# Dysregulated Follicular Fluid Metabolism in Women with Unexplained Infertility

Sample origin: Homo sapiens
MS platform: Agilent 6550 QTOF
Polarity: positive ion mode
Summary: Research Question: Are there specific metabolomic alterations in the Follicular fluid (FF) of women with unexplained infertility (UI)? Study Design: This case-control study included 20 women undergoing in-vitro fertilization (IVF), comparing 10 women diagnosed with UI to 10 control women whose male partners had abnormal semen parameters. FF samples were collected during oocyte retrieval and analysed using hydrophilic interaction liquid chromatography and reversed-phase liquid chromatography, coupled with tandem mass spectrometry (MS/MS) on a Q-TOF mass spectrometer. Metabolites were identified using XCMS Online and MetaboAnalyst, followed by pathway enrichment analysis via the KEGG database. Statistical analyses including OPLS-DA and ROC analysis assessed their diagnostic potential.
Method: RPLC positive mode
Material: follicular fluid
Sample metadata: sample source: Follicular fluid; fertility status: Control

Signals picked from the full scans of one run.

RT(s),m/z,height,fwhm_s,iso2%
613,782.552,5.4e4,24,-
613,283.259,4.4e4,48,-
613,703.463,3.9e4,27,-
616,577.476,3.7e5,27,-
616,870.605,1.1e5,17,23
616,826.578,8.9e4,21,28
616,505.419,7.9e4,24,-
616,593.469,6.3e4,36,-
616,747.489,6.1e4,24,-
616,725.474,5.6e4,27,-
616,405.367,5.5e4,37,-
616,844.039,5.1e4,27,-
616,786.584,4.6e4,21,-
616,830.609,4.4e4,21,-
616,391.352,4.3e4,33,-
616,875.560,4.0e4,21,-
616,831.534,3.8e4,21,-
619,617.469,3.1e5,21,-
619,279.228,1.4e5,33,-
619,640.543,1.4e5,24,-
619,914.630,1.1e5,21,22
619,595.486,9.6e4,21,-
619,958.656,9.1e4,21,22
619,791.516,6.7e4,24,-
619,769.500,6.7e4,27,-
619,435.342,4.9e4,24,-
619,865.549,4.3e4,27,-
619,874.634,3.8e4,21,-
622,619.485,4.8e5,21,-
622,579.490,1.1e5,27,-
622,281.244,1.1e5,21,-
622,813.527,6.5e4,24,-
622,368.420,6.5e4,21,-
622,263.233,4.9e4,24,-
625,484.468,5.5e5,18,5
625,299.135,2.4e5,33,-
625,642.559,2.4e5,18,8
625,575.460,1.5e5,30,-
625,585.264,1.4e5,33,6
625,557.449,8.8e4,30,-
